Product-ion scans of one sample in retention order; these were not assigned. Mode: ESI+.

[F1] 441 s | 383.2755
#1 m/z = 121.104 relInt = 117
#2 m/z = 145.043 relInt = 54
#3 m/z = 146.047 relInt = 60
#4 m/z = 365.244 relInt = 57
#5 m/z = 367.309 relInt = 78
#6 m/z = 381.268 relInt = 63
#7 m/z = 383.277 relInt = 1000

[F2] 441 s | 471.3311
#1 m/z = 175.131 relInt = 72
#2 m/z = 373.864 relInt = 44
#3 m/z = 391.799 relInt = 70
#4 m/z = 396.130 relInt = 91
#5 m/z = 451.322 relInt = 41
#6 m/z = 468.432 relInt = 48
#7 m/z = 471.327 relInt = 1000

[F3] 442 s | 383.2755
#1 m/z = 123.114 relInt = 65
#2 m/z = 158.038 relInt = 46
#3 m/z = 277.838 relInt = 72
#4 m/z = 319.293 relInt = 37
#5 m/z = 322.141 relInt = 48
#6 m/z = 338.345 relInt = 50
#7 m/z = 341.176 relInt = 57
#8 m/z = 383.277 relInt = 1000

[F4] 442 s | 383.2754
#1 m/z = 95.082 relInt = 63
#2 m/z = 125.080 relInt = 74
#3 m/z = 201.179 relInt = 68
#4 m/z = 204.135 relInt = 60
#5 m/z = 240.053 relInt = 93
#6 m/z = 251.242 relInt = 46
#7 m/z = 285.118 relInt = 57
#8 m/z = 342.768 relInt = 55
#9 m/z = 353.353 relInt = 74
#10 m/z = 383.279 relInt = 1000

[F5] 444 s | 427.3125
#1 m/z = 244.168 relInt = 659
#2 m/z = 302.792 relInt = 439
#3 m/z = 307.995 relInt = 683
#4 m/z = 327.814 relInt = 976
#5 m/z = 330.184 relInt = 1000
#6 m/z = 368.824 relInt = 634

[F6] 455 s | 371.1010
#1 m/z = 91.057 relInt = 166
#2 m/z = 266.998 relInt = 109
#3 m/z = 269.976 relInt = 80
#4 m/z = 270.984 relInt = 86
#5 m/z = 281.051 relInt = 141
#6 m/z = 285.010 relInt = 626
#7 m/z = 287.004 relInt = 88
#8 m/z = 288.021 relInt = 86
#9 m/z = 299.062 relInt = 271
#10 m/z = 300.071 relInt = 131
#11 m/z = 355.074 relInt = 1000
#12 m/z = 356.071 relInt = 423
#13 m/z = 357.062 relInt = 116
#14 m/z = 371.100 relInt = 202

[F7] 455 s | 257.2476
#1 m/z = 81.072 relInt = 133
#2 m/z = 85.070 relInt = 126
#3 m/z = 88.078 relInt = 71
#4 m/z = 95.084 relInt = 109
#5 m/z = 99.107 relInt = 78
#6 m/z = 103.071 relInt = 102
#7 m/z = 109.100 relInt = 54
#8 m/z = 117.091 relInt = 248
#9 m/z = 121.103 relInt = 99
#10 m/z = 145.125 relInt = 112
#11 m/z = 173.157 relInt = 75
#12 m/z = 182.165 relInt = 78
#13 m/z = 187.176 relInt = 85
#14 m/z = 257.250 relInt = 1000

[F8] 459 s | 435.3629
#1 m/z = 98.984 relInt = 1000
#2 m/z = 121.097 relInt = 49
#3 m/z = 135.100 relInt = 83
#4 m/z = 229.009 relInt = 110
#5 m/z = 267.171 relInt = 100
#6 m/z = 269.092 relInt = 64
#7 m/z = 343.335 relInt = 56

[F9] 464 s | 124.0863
#1 m/z = 83.061 relInt = 47
#2 m/z = 124.087 relInt = 1000

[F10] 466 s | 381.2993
#1 m/z = 168.977 relInt = 50
#2 m/z = 191.180 relInt = 50
#3 m/z = 251.046 relInt = 45
#4 m/z = 269.086 relInt = 55
#5 m/z = 299.224 relInt = 42
#6 m/z = 313.789 relInt = 82
#7 m/z = 322.822 relInt = 45
#8 m/z = 338.342 relInt = 244
#9 m/z = 381.296 relInt = 1000

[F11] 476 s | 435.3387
#1 m/z = 85.100 relInt = 40
#2 m/z = 98.984 relInt = 1000
#3 m/z = 113.130 relInt = 47
#4 m/z = 116.997 relInt = 170
#5 m/z = 118.997 relInt = 52
#6 m/z = 267.171 relInt = 101
#7 m/z = 273.109 relInt = 50
#8 m/z = 351.183 relInt = 50

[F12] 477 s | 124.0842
#1 m/z = 123.092 relInt = 49
#2 m/z = 123.116 relInt = 98
#3 m/z = 124.086 relInt = 1000
#4 m/z = 124.115 relInt = 114

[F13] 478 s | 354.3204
#1 m/z = 75.027 relInt = 77
#2 m/z = 117.077 relInt = 134
#3 m/z = 131.088 relInt = 119
#4 m/z = 147.084 relInt = 156
#5 m/z = 213.995 relInt = 114
#6 m/z = 257.224 relInt = 77
#7 m/z = 263.245 relInt = 79
#8 m/z = 312.157 relInt = 89
#9 m/z = 313.291 relInt = 230
#10 m/z = 331.303 relInt = 1000
#11 m/z = 332.306 relInt = 465
#12 m/z = 333.309 relInt = 126
#13 m/z = 349.318 relInt = 131
#14 m/z = 354.319 relInt = 317

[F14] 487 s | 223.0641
#1 m/z = 85.064 relInt = 205
#2 m/z = 93.070 relInt = 235
#3 m/z = 103.115 relInt = 265
#4 m/z = 155.982 relInt = 242
#5 m/z = 174.990 relInt = 129
#6 m/z = 191.800 relInt = 265
#7 m/z = 200.969 relInt = 545
#8 m/z = 201.978 relInt = 136
#9 m/z = 205.125 relInt = 174
#10 m/z = 205.200 relInt = 227
#11 m/z = 207.031 relInt = 614
#12 m/z = 209.013 relInt = 258
#13 m/z = 223.068 relInt = 1000

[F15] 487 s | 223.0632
#1 m/z = 109.102 relInt = 333
#2 m/z = 118.044 relInt = 435
#3 m/z = 132.962 relInt = 377
#4 m/z = 137.966 relInt = 536
#5 m/z = 138.973 relInt = 377
#6 m/z = 163.074 relInt = 391
#7 m/z = 177.960 relInt = 348
#8 m/z = 182.965 relInt = 536
#9 m/z = 190.996 relInt = 420
#10 m/z = 206.952 relInt = 391
#11 m/z = 207.030 relInt = 725
#12 m/z = 207.078 relInt = 348
#13 m/z = 212.002 relInt = 420
#14 m/z = 223.062 relInt = 1000

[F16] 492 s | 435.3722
#1 m/z = 85.098 relInt = 26
#2 m/z = 86.103 relInt = 23
#3 m/z = 95.082 relInt = 26
#4 m/z = 98.948 relInt = 24
#5 m/z = 98.983 relInt = 1000
#6 m/z = 99.990 relInt = 23
#7 m/z = 116.995 relInt = 183
#8 m/z = 133.083 relInt = 26
#9 m/z = 229.008 relInt = 22
#10 m/z = 230.004 relInt = 26
#11 m/z = 267.172 relInt = 62
#12 m/z = 281.106 relInt = 24
#13 m/z = 393.806 relInt = 23
#14 m/z = 433.303 relInt = 40

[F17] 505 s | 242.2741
#1 m/z = 85.102 relInt = 1000
#2 m/z = 189.152 relInt = 272

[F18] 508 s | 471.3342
#1 m/z = 88.075 relInt = 69
#2 m/z = 181.061 relInt = 54
#3 m/z = 205.108 relInt = 46
#4 m/z = 418.720 relInt = 43
#5 m/z = 452.371 relInt = 59
#6 m/z = 468.342 relInt = 43
#7 m/z = 468.372 relInt = 41
#8 m/z = 469.013 relInt = 74
#9 m/z = 469.307 relInt = 46
#10 m/z = 471.330 relInt = 1000

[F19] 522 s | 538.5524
#1 m/z = 87.042 relInt = 157
#2 m/z = 108.087 relInt = 235
#3 m/z = 117.091 relInt = 278
#4 m/z = 144.106 relInt = 111
#5 m/z = 171.065 relInt = 111
#6 m/z = 184.949 relInt = 145
#7 m/z = 186.127 relInt = 376
#8 m/z = 187.123 relInt = 93
#9 m/z = 224.072 relInt = 114
#10 m/z = 259.161 relInt = 108
#11 m/z = 272.161 relInt = 117
#12 m/z = 281.297 relInt = 321
#13 m/z = 282.280 relInt = 1000
#14 m/z = 283.284 relInt = 207

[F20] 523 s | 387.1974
#1 m/z = 80.947 relInt = 75
#2 m/z = 219.169 relInt = 101
#3 m/z = 255.113 relInt = 75
#4 m/z = 298.804 relInt = 75
#5 m/z = 303.308 relInt = 88
#6 m/z = 309.174 relInt = 65
#7 m/z = 338.339 relInt = 75
#8 m/z = 341.194 relInt = 147
#9 m/z = 354.247 relInt = 75
#10 m/z = 384.287 relInt = 94
#11 m/z = 385.255 relInt = 342
#12 m/z = 385.298 relInt = 199
#13 m/z = 385.347 relInt = 65
#14 m/z = 387.201 relInt = 1000

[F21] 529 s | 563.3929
#1 m/z = 117.092 relInt = 281
#2 m/z = 186.124 relInt = 234
#3 m/z = 215.146 relInt = 376
#4 m/z = 233.170 relInt = 153
#5 m/z = 282.278 relInt = 451
#6 m/z = 299.310 relInt = 146
#7 m/z = 310.313 relInt = 441
#8 m/z = 327.336 relInt = 153
#9 m/z = 480.751 relInt = 149
#10 m/z = 560.376 relInt = 197
#11 m/z = 560.519 relInt = 166
#12 m/z = 560.577 relInt = 146
#13 m/z = 561.326 relInt = 1000
#14 m/z = 561.378 relInt = 281

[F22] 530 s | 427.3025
#1 m/z = 151.076 relInt = 70
#2 m/z = 165.092 relInt = 70
#3 m/z = 171.005 relInt = 121
#4 m/z = 202.102 relInt = 67
#5 m/z = 234.187 relInt = 59
#6 m/z = 249.152 relInt = 46
#7 m/z = 261.179 relInt = 57
#8 m/z = 344.248 relInt = 62
#9 m/z = 389.266 relInt = 54
#10 m/z = 391.185 relInt = 62
#11 m/z = 425.048 relInt = 124
#12 m/z = 425.283 relInt = 54
#13 m/z = 425.335 relInt = 57
#14 m/z = 427.304 relInt = 1000

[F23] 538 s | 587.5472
#1 m/z = 171.139 relInt = 96
#2 m/z = 175.136 relInt = 81
#3 m/z = 180.114 relInt = 66
#4 m/z = 191.899 relInt = 101
#5 m/z = 199.024 relInt = 68
#6 m/z = 203.126 relInt = 154
#7 m/z = 271.202 relInt = 66
#8 m/z = 284.812 relInt = 63
#9 m/z = 349.256 relInt = 71
#10 m/z = 475.993 relInt = 147
#11 m/z = 494.995 relInt = 73
#12 m/z = 558.019 relInt = 382
#13 m/z = 584.469 relInt = 71
#14 m/z = 587.547 relInt = 1000

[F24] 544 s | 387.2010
#1 m/z = 152.160 relInt = 56
#2 m/z = 257.091 relInt = 56
#3 m/z = 265.191 relInt = 61
#4 m/z = 338.340 relInt = 56
#5 m/z = 339.358 relInt = 66
#6 m/z = 341.187 relInt = 120
#7 m/z = 345.166 relInt = 43
#8 m/z = 368.293 relInt = 51
#9 m/z = 385.259 relInt = 407
#10 m/z = 387.199 relInt = 1000

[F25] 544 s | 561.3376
#1 m/z = 281.295 relInt = 114
#2 m/z = 282.281 relInt = 945
#3 m/z = 283.279 relInt = 45
#4 m/z = 299.307 relInt = 154
#5 m/z = 309.328 relInt = 179
#6 m/z = 310.310 relInt = 1000
#7 m/z = 311.314 relInt = 44
#8 m/z = 327.335 relInt = 171
#9 m/z = 559.381 relInt = 112
#10 m/z = 559.515 relInt = 21

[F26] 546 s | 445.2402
#1 m/z = 184.912 relInt = 36
#2 m/z = 211.137 relInt = 47
#3 m/z = 259.116 relInt = 54
#4 m/z = 275.095 relInt = 67
#5 m/z = 290.293 relInt = 36
#6 m/z = 359.030 relInt = 52
#7 m/z = 399.249 relInt = 71
#8 m/z = 402.250 relInt = 47
#9 m/z = 426.411 relInt = 45
#10 m/z = 428.367 relInt = 45
#11 m/z = 443.246 relInt = 86
#12 m/z = 443.294 relInt = 182
#13 m/z = 443.337 relInt = 182
#14 m/z = 445.241 relInt = 1000

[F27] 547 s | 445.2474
#1 m/z = 122.032 relInt = 93
#2 m/z = 123.044 relInt = 84
#3 m/z = 129.054 relInt = 81
#4 m/z = 207.026 relInt = 99
#5 m/z = 224.058 relInt = 60
#6 m/z = 341.192 relInt = 107
#7 m/z = 377.196 relInt = 72
#8 m/z = 399.235 relInt = 266
#9 m/z = 400.253 relInt = 110
#10 m/z = 403.315 relInt = 72
#11 m/z = 429.086 relInt = 81
#12 m/z = 443.285 relInt = 185
#13 m/z = 443.340 relInt = 173
#14 m/z = 445.242 relInt = 1000

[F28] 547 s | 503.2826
#1 m/z = 125.130 relInt = 62
#2 m/z = 162.905 relInt = 57
#3 m/z = 163.910 relInt = 79
#4 m/z = 167.143 relInt = 71
#5 m/z = 184.889 relInt = 60
#6 m/z = 204.110 relInt = 57
#7 m/z = 249.075 relInt = 55
#8 m/z = 278.280 relInt = 67
#9 m/z = 330.171 relInt = 81
#10 m/z = 343.192 relInt = 57
#11 m/z = 399.225 relInt = 121
#12 m/z = 438.993 relInt = 62
#13 m/z = 457.278 relInt = 195
#14 m/z = 503.288 relInt = 1000

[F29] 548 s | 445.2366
#1 m/z = 107.967 relInt = 63
#2 m/z = 150.045 relInt = 85
#3 m/z = 151.072 relInt = 66
#4 m/z = 211.935 relInt = 79
#5 m/z = 217.122 relInt = 85
#6 m/z = 307.210 relInt = 61
#7 m/z = 329.197 relInt = 71
#8 m/z = 341.203 relInt = 85
#9 m/z = 355.805 relInt = 61
#10 m/z = 362.752 relInt = 61
#11 m/z = 373.186 relInt = 101
#12 m/z = 417.277 relInt = 77
#13 m/z = 443.332 relInt = 281
#14 m/z = 445.238 relInt = 1000

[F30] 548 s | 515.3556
#1 m/z = 130.025 relInt = 457
#2 m/z = 139.073 relInt = 478
#3 m/z = 150.126 relInt = 544
#4 m/z = 153.071 relInt = 891
#5 m/z = 168.068 relInt = 522
#6 m/z = 176.960 relInt = 631
#7 m/z = 179.065 relInt = 522
#8 m/z = 247.108 relInt = 652
#9 m/z = 275.199 relInt = 544
#10 m/z = 371.237 relInt = 478
#11 m/z = 415.835 relInt = 674
#12 m/z = 431.346 relInt = 587
#13 m/z = 486.041 relInt = 718
#14 m/z = 513.444 relInt = 1000

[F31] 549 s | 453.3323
#1 m/z = 165.121 relInt = 87
#2 m/z = 170.977 relInt = 90
#3 m/z = 187.035 relInt = 1000
#4 m/z = 188.050 relInt = 167
#5 m/z = 195.124 relInt = 87
#6 m/z = 205.006 relInt = 93
#7 m/z = 307.960 relInt = 73
#8 m/z = 383.186 relInt = 73
#9 m/z = 415.658 relInt = 110
#10 m/z = 436.399 relInt = 100
#11 m/z = 450.403 relInt = 77
#12 m/z = 451.238 relInt = 80
#13 m/z = 451.307 relInt = 73
#14 m/z = 453.328 relInt = 940

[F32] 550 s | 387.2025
#1 m/z = 137.006 relInt = 93
#2 m/z = 170.159 relInt = 119
#3 m/z = 197.061 relInt = 77
#4 m/z = 207.207 relInt = 103
#5 m/z = 258.012 relInt = 61
#6 m/z = 285.133 relInt = 70
#7 m/z = 295.194 relInt = 106
#8 m/z = 327.080 relInt = 77
#9 m/z = 340.218 relInt = 61
#10 m/z = 341.190 relInt = 163
#11 m/z = 367.025 relInt = 74
#12 m/z = 372.245 relInt = 87
#13 m/z = 385.253 relInt = 196
#14 m/z = 387.201 relInt = 1000

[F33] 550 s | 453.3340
#1 m/z = 86.031 relInt = 74
#2 m/z = 89.059 relInt = 56
#3 m/z = 123.110 relInt = 59
#4 m/z = 126.974 relInt = 85
#5 m/z = 171.055 relInt = 85
#6 m/z = 187.037 relInt = 649
#7 m/z = 223.174 relInt = 59
#8 m/z = 249.191 relInt = 80
#9 m/z = 282.817 relInt = 72
#10 m/z = 284.811 relInt = 61
#11 m/z = 334.202 relInt = 61
#12 m/z = 397.261 relInt = 64
#13 m/z = 451.227 relInt = 64
#14 m/z = 453.331 relInt = 1000

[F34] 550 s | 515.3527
#1 m/z = 98.982 relInt = 68
#2 m/z = 137.134 relInt = 80
#3 m/z = 190.906 relInt = 150
#4 m/z = 239.102 relInt = 82
#5 m/z = 253.047 relInt = 97
#6 m/z = 266.023 relInt = 80
#7 m/z = 308.848 relInt = 72
#8 m/z = 358.287 relInt = 92
#9 m/z = 391.762 relInt = 80
#10 m/z = 431.353 relInt = 126
#11 m/z = 472.100 relInt = 72
#12 m/z = 512.514 relInt = 130
#13 m/z = 513.380 relInt = 60
#14 m/z = 515.354 relInt = 1000

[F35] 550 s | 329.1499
#1 m/z = 100.078 relInt = 600
#2 m/z = 139.005 relInt = 633
#3 m/z = 207.127 relInt = 867
#4 m/z = 241.083 relInt = 1000
#5 m/z = 245.883 relInt = 533
#6 m/z = 283.146 relInt = 667
#7 m/z = 295.218 relInt = 933
#8 m/z = 310.135 relInt = 867

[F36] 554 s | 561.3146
#1 m/z = 117.092 relInt = 69
#2 m/z = 160.108 relInt = 50
#3 m/z = 171.025 relInt = 53
#4 m/z = 282.280 relInt = 1000
#5 m/z = 299.306 relInt = 107
#6 m/z = 309.326 relInt = 74
#7 m/z = 309.746 relInt = 69
#8 m/z = 310.311 relInt = 669
#9 m/z = 311.313 relInt = 130
#10 m/z = 327.337 relInt = 127
#11 m/z = 515.323 relInt = 133
#12 m/z = 540.643 relInt = 45
#13 m/z = 559.382 relInt = 486
#14 m/z = 559.524 relInt = 100

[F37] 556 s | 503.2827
#1 m/z = 234.165 relInt = 83
#2 m/z = 236.067 relInt = 63
#3 m/z = 238.971 relInt = 54
#4 m/z = 292.217 relInt = 58
#5 m/z = 335.226 relInt = 63
#6 m/z = 399.236 relInt = 88
#7 m/z = 400.244 relInt = 75
#8 m/z = 461.282 relInt = 63
#9 m/z = 475.388 relInt = 58
#10 m/z = 500.691 relInt = 51
#11 m/z = 501.296 relInt = 63
#12 m/z = 501.340 relInt = 168
#13 m/z = 501.436 relInt = 56
#14 m/z = 503.288 relInt = 1000

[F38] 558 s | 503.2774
#1 m/z = 164.918 relInt = 48
#2 m/z = 173.130 relInt = 48
#3 m/z = 308.237 relInt = 55
#4 m/z = 353.224 relInt = 46
#5 m/z = 360.325 relInt = 86
#6 m/z = 399.234 relInt = 139
#7 m/z = 415.236 relInt = 79
#8 m/z = 448.213 relInt = 67
#9 m/z = 457.279 relInt = 278
#10 m/z = 478.847 relInt = 89
#11 m/z = 488.353 relInt = 72
#12 m/z = 500.461 relInt = 48
#13 m/z = 501.331 relInt = 156
#14 m/z = 503.283 relInt = 1000

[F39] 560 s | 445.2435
#1 m/z = 223.128 relInt = 55
#2 m/z = 265.135 relInt = 65
#3 m/z = 340.991 relInt = 62
#4 m/z = 342.015 relInt = 41
#5 m/z = 350.198 relInt = 62
#6 m/z = 353.225 relInt = 44
#7 m/z = 399.232 relInt = 85
#8 m/z = 400.235 relInt = 74
#9 m/z = 442.324 relInt = 37
#10 m/z = 443.297 relInt = 210
#11 m/z = 443.338 relInt = 325
#12 m/z = 443.462 relInt = 46
#13 m/z = 445.242 relInt = 1000

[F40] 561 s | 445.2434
#1 m/z = 199.069 relInt = 68
#2 m/z = 199.935 relInt = 108
#3 m/z = 219.109 relInt = 57
#4 m/z = 263.200 relInt = 88
#5 m/z = 276.079 relInt = 82
#6 m/z = 341.196 relInt = 76
#7 m/z = 342.194 relInt = 76
#8 m/z = 371.224 relInt = 54
#9 m/z = 397.725 relInt = 68
#10 m/z = 399.243 relInt = 167
#11 m/z = 425.310 relInt = 74
#12 m/z = 443.299 relInt = 229
#13 m/z = 443.333 relInt = 246
#14 m/z = 445.242 relInt = 1000

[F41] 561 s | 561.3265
#1 m/z = 207.144 relInt = 73
#2 m/z = 269.049 relInt = 67
#3 m/z = 281.296 relInt = 156
#4 m/z = 282.278 relInt = 387
#5 m/z = 300.745 relInt = 71
#6 m/z = 309.325 relInt = 135
#7 m/z = 310.309 relInt = 429
#8 m/z = 327.333 relInt = 151
#9 m/z = 457.253 relInt = 76
#10 m/z = 515.267 relInt = 69
#11 m/z = 516.323 relInt = 84
#12 m/z = 559.385 relInt = 1000
#13 m/z = 559.514 relInt = 249
#14 m/z = 561.324 relInt = 911

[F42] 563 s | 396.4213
#1 m/z = 89.059 relInt = 94
#2 m/z = 192.902 relInt = 58
#3 m/z = 353.171 relInt = 58
#4 m/z = 376.230 relInt = 49
#5 m/z = 377.341 relInt = 76
#6 m/z = 394.191 relInt = 58
#7 m/z = 394.225 relInt = 91
#8 m/z = 396.422 relInt = 1000

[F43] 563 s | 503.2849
#1 m/z = 130.063 relInt = 81
#2 m/z = 180.874 relInt = 65
#3 m/z = 197.060 relInt = 52
#4 m/z = 331.210 relInt = 52
#5 m/z = 353.228 relInt = 68
#6 m/z = 399.237 relInt = 68
#7 m/z = 457.254 relInt = 65
#8 m/z = 457.284 relInt = 166
#9 m/z = 462.057 relInt = 58
#10 m/z = 501.327 relInt = 214
#11 m/z = 501.427 relInt = 75
#12 m/z = 503.285 relInt = 1000

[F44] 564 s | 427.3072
#1 m/z = 111.083 relInt = 67
#2 m/z = 176.138 relInt = 64
#3 m/z = 177.132 relInt = 71
#4 m/z = 179.125 relInt = 44
#5 m/z = 187.034 relInt = 49
#6 m/z = 201.128 relInt = 49
#7 m/z = 208.905 relInt = 57
#8 m/z = 251.133 relInt = 71
#9 m/z = 320.304 relInt = 76
#10 m/z = 325.290 relInt = 62
#11 m/z = 336.328 relInt = 71
#12 m/z = 381.366 relInt = 79
#13 m/z = 385.306 relInt = 57
#14 m/z = 427.305 relInt = 1000

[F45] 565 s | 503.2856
#1 m/z = 93.074 relInt = 73
#2 m/z = 121.100 relInt = 93
#3 m/z = 165.912 relInt = 62
#4 m/z = 221.190 relInt = 70
#5 m/z = 227.094 relInt = 105
#6 m/z = 257.237 relInt = 78
#7 m/z = 311.298 relInt = 80
#8 m/z = 399.230 relInt = 55
#9 m/z = 412.271 relInt = 90
#10 m/z = 438.150 relInt = 75
#11 m/z = 458.273 relInt = 115
#12 m/z = 501.295 relInt = 57
#13 m/z = 501.336 relInt = 282
#14 m/z = 503.287 relInt = 1000

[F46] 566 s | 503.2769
#1 m/z = 140.069 relInt = 29
#2 m/z = 189.149 relInt = 38
#3 m/z = 191.903 relInt = 48
#4 m/z = 197.133 relInt = 36
#5 m/z = 261.174 relInt = 30
#6 m/z = 333.151 relInt = 22
#7 m/z = 339.152 relInt = 27
#8 m/z = 457.268 relInt = 38
#9 m/z = 458.277 relInt = 43
#10 m/z = 500.282 relInt = 26
#11 m/z = 501.328 relInt = 103
#12 m/z = 501.376 relInt = 81
#13 m/z = 501.423 relInt = 27
#14 m/z = 503.284 relInt = 1000

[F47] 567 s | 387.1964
#1 m/z = 135.118 relInt = 39
#2 m/z = 153.120 relInt = 39
#3 m/z = 185.120 relInt = 36
#4 m/z = 198.116 relInt = 36
#5 m/z = 277.218 relInt = 42
#6 m/z = 283.281 relInt = 46
#7 m/z = 339.355 relInt = 51
#8 m/z = 341.192 relInt = 146
#9 m/z = 342.207 relInt = 40
#10 m/z = 367.181 relInt = 36
#11 m/z = 385.144 relInt = 36
#12 m/z = 385.254 relInt = 205
#13 m/z = 385.293 relInt = 52
#14 m/z = 387.198 relInt = 1000

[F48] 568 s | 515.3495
#1 m/z = 87.045 relInt = 79
#2 m/z = 181.950 relInt = 60
#3 m/z = 190.892 relInt = 63
#4 m/z = 191.862 relInt = 60
#5 m/z = 225.049 relInt = 90
#6 m/z = 291.829 relInt = 68
#7 m/z = 346.904 relInt = 76
#8 m/z = 355.914 relInt = 74
#9 m/z = 469.308 relInt = 71
#10 m/z = 469.344 relInt = 101
#11 m/z = 512.412 relInt = 65
#12 m/z = 512.503 relInt = 76
#13 m/z = 513.503 relInt = 104
#14 m/z = 515.354 relInt = 1000

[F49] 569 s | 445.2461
#1 m/z = 196.107 relInt = 35
#2 m/z = 207.041 relInt = 71
#3 m/z = 241.138 relInt = 58
#4 m/z = 312.303 relInt = 46
#5 m/z = 329.171 relInt = 35
#6 m/z = 331.989 relInt = 38
#7 m/z = 340.227 relInt = 40
#8 m/z = 399.237 relInt = 187
#9 m/z = 442.919 relInt = 38
#10 m/z = 443.298 relInt = 150
#11 m/z = 443.331 relInt = 190
#12 m/z = 445.241 relInt = 1000

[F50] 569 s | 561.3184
#1 m/z = 87.045 relInt = 83
#2 m/z = 190.890 relInt = 54
#3 m/z = 251.929 relInt = 50
#4 m/z = 265.250 relInt = 59
#5 m/z = 282.261 relInt = 50
#6 m/z = 282.283 relInt = 130
#7 m/z = 283.280 relInt = 64
#8 m/z = 308.117 relInt = 54
#9 m/z = 310.305 relInt = 153
#10 m/z = 327.209 relInt = 71
#11 m/z = 457.281 relInt = 120
#12 m/z = 515.319 relInt = 80
#13 m/z = 559.384 relInt = 1000
#14 m/z = 559.519 relInt = 308

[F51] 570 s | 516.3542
#1 m/z = 84.043 relInt = 106
#2 m/z = 90.981 relInt = 92
#3 m/z = 176.950 relInt = 89
#4 m/z = 181.947 relInt = 82
#5 m/z = 288.840 relInt = 142
#6 m/z = 301.783 relInt = 117
#7 m/z = 311.176 relInt = 99
#8 m/z = 321.243 relInt = 99
#9 m/z = 350.334 relInt = 92
#10 m/z = 415.205 relInt = 92
#11 m/z = 510.744 relInt = 82
#12 m/z = 513.360 relInt = 163
#13 m/z = 513.525 relInt = 99
#14 m/z = 516.356 relInt = 1000

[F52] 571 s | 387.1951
#1 m/z = 124.129 relInt = 42
#2 m/z = 157.090 relInt = 41
#3 m/z = 198.888 relInt = 72
#4 m/z = 204.183 relInt = 42
#5 m/z = 278.079 relInt = 32
#6 m/z = 283.158 relInt = 63
#7 m/z = 293.211 relInt = 58
#8 m/z = 341.196 relInt = 90
#9 m/z = 371.009 relInt = 46
#10 m/z = 382.712 relInt = 71
#11 m/z = 385.216 relInt = 41
#12 m/z = 385.267 relInt = 261
#13 m/z = 385.355 relInt = 56
#14 m/z = 387.197 relInt = 1000

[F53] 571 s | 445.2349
#1 m/z = 83.059 relInt = 57
#2 m/z = 161.058 relInt = 32
#3 m/z = 269.081 relInt = 55
#4 m/z = 341.197 relInt = 123
#5 m/z = 443.292 relInt = 106
#6 m/z = 443.324 relInt = 333
#7 m/z = 445.239 relInt = 1000

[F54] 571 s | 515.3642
#1 m/z = 86.998 relInt = 737
#2 m/z = 116.080 relInt = 790
#3 m/z = 137.014 relInt = 737
#4 m/z = 159.012 relInt = 658
#5 m/z = 168.923 relInt = 632
#6 m/z = 184.074 relInt = 763
#7 m/z = 185.938 relInt = 842
#8 m/z = 190.906 relInt = 658
#9 m/z = 221.122 relInt = 790
#10 m/z = 344.147 relInt = 710
#11 m/z = 413.025 relInt = 948
#12 m/z = 441.298 relInt = 684
#13 m/z = 469.311 relInt = 1000
#14 m/z = 490.217 relInt = 658

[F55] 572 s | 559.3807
#1 m/z = 87.045 relInt = 228
#2 m/z = 124.087 relInt = 117
#3 m/z = 177.152 relInt = 53
#4 m/z = 191.900 relInt = 51
#5 m/z = 242.284 relInt = 66
#6 m/z = 290.829 relInt = 58
#7 m/z = 383.241 relInt = 49
#8 m/z = 399.235 relInt = 70
#9 m/z = 515.315 relInt = 152
#10 m/z = 556.426 relInt = 56
#11 m/z = 557.387 relInt = 148
#12 m/z = 557.430 relInt = 171
#13 m/z = 557.495 relInt = 60
#14 m/z = 559.382 relInt = 1000

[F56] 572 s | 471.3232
#1 m/z = 84.043 relInt = 69
#2 m/z = 85.100 relInt = 79
#3 m/z = 241.166 relInt = 84
#4 m/z = 306.087 relInt = 51
#5 m/z = 313.810 relInt = 84
#6 m/z = 323.181 relInt = 95
#7 m/z = 325.732 relInt = 51
#8 m/z = 379.260 relInt = 69
#9 m/z = 409.290 relInt = 77
#10 m/z = 432.970 relInt = 54
#11 m/z = 468.268 relInt = 56
#12 m/z = 468.552 relInt = 59
#13 m/z = 469.446 relInt = 49
#14 m/z = 471.326 relInt = 1000

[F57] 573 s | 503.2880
#1 m/z = 87.049 relInt = 43
#2 m/z = 121.012 relInt = 52
#3 m/z = 121.065 relInt = 47
#4 m/z = 167.911 relInt = 50
#5 m/z = 283.054 relInt = 52
#6 m/z = 284.242 relInt = 45
#7 m/z = 399.236 relInt = 71
#8 m/z = 415.238 relInt = 61
#9 m/z = 457.275 relInt = 196
#10 m/z = 458.230 relInt = 63
#11 m/z = 458.270 relInt = 102
#12 m/z = 485.330 relInt = 69
#13 m/z = 501.404 relInt = 50
#14 m/z = 503.285 relInt = 1000

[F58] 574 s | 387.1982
#1 m/z = 83.089 relInt = 45
#2 m/z = 156.064 relInt = 34
#3 m/z = 181.059 relInt = 26
#4 m/z = 340.351 relInt = 27
#5 m/z = 341.190 relInt = 88
#6 m/z = 365.914 relInt = 32
#7 m/z = 367.253 relInt = 27
#8 m/z = 370.270 relInt = 27
#9 m/z = 383.247 relInt = 27
#10 m/z = 385.215 relInt = 45
#11 m/z = 385.257 relInt = 125
#12 m/z = 385.287 relInt = 206
#13 m/z = 385.354 relInt = 27
#14 m/z = 387.196 relInt = 1000

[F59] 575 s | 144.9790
#1 m/z = 85.028 relInt = 25
#2 m/z = 118.063 relInt = 38
#3 m/z = 121.966 relInt = 1000
#4 m/z = 123.963 relInt = 34
#5 m/z = 131.964 relInt = 161
#6 m/z = 133.959 relInt = 60
#7 m/z = 144.983 relInt = 335

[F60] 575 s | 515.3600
#1 m/z = 98.984 relInt = 1000
#2 m/z = 101.071 relInt = 365
#3 m/z = 125.133 relInt = 429
#4 m/z = 168.911 relInt = 413
#5 m/z = 190.905 relInt = 762
#6 m/z = 256.262 relInt = 444
#7 m/z = 260.918 relInt = 349
#8 m/z = 271.049 relInt = 476
#9 m/z = 274.270 relInt = 365
#10 m/z = 303.040 relInt = 762
#11 m/z = 307.117 relInt = 651
#12 m/z = 499.110 relInt = 492
#13 m/z = 512.504 relInt = 699
#14 m/z = 513.341 relInt = 365

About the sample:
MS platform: maXis
Study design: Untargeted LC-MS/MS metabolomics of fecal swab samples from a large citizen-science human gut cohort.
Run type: blank
Study: AmericanGut3K dataset
Repository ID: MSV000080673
